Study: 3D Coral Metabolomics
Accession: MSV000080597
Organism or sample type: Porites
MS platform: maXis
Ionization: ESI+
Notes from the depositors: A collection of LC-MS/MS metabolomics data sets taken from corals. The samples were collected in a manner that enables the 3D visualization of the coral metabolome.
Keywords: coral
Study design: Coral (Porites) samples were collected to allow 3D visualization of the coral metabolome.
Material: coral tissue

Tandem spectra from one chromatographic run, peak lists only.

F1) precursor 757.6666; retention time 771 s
Peak m/z | Abundance
----- | -----
167.0461 | 17
254.8209 | 37
256.8158 | 38
258.8158 | 22
270.1051 | 16
376.7334 | 16
428.6994 | 19
430.7010 | 37
432.6930 | 28
434.6940 | 83
436.6856 | 30
486.6569 | 23
487.6878 | 23
488.6554 | 100
488.7131 | 18
490.6557 | 70
492.6501 | 50
544.6192 | 20
545.6534 | 21
546.6228 | 43
548.6068 | 41
755.6047 | 16

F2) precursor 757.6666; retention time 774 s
Peak m/z | Abundance
----- | -----
196.8545 | 17
198.8489 | 12
256.8153 | 20
312.7793 | 24
317.0753 | 13
372.7385 | 22
374.7371 | 32
376.7280 | 22
428.6859 | 13
430.6906 | 22
432.6903 | 51
433.2881 | 13
434.6901 | 25
436.6810 | 39
441.7036 | 12
486.6597 | 27
488.6531 | 45
490.6539 | 100
543.6611 | 15
546.6065 | 40
548.6144 | 18
550.6111 | 15

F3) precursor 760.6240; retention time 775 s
Peak m/z | Abundance
----- | -----
101.0578 | 17
103.0380 | 16
195.1024 | 16
256.8109 | 17
372.7319 | 16
374.7312 | 21
430.6914 | 17
434.6917 | 14
438.6900 | 16
488.6500 | 32
490.5049 | 16
490.6523 | 31
491.6811 | 15
540.6824 | 15
543.6654 | 30
545.6579 | 17
546.6125 | 100
548.6101 | 90
550.6069 | 45
552.6066 | 16
602.5778 | 34
604.5698 | 24

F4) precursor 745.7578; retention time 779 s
Peak m/z | Abundance
----- | -----
166.0887 | 19
168.0279 | 18
219.2394 | 19
233.0189 | 20
237.1060 | 24
256.8108 | 42
311.8206 | 27
367.7787 | 27
369.7717 | 42
370.7408 | 29
372.7370 | 100
374.7286 | 36
424.7825 | 40
425.7365 | 48
427.7360 | 23
428.6976 | 51
430.7004 | 39
430.7385 | 19
478.7427 | 24
480.7395 | 25
481.6917 | 21
482.7374 | 32

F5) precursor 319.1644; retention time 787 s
Peak m/z | Abundance
----- | -----
132.0399 | 9
149.0632 | 9
171.0836 | 8
188.1164 | 8
189.1020 | 9
190.1012 | 8
198.0883 | 8
212.0993 | 8
213.0092 | 9
213.1071 | 47
215.1266 | 8
236.1036 | 20
237.1055 | 16
238.1044 | 13
251.0878 | 9
264.1205 | 7
273.1095 | 9
277.1253 | 8
278.1349 | 14
295.1143 | 8
302.1360 | 14
319.1653 | 100
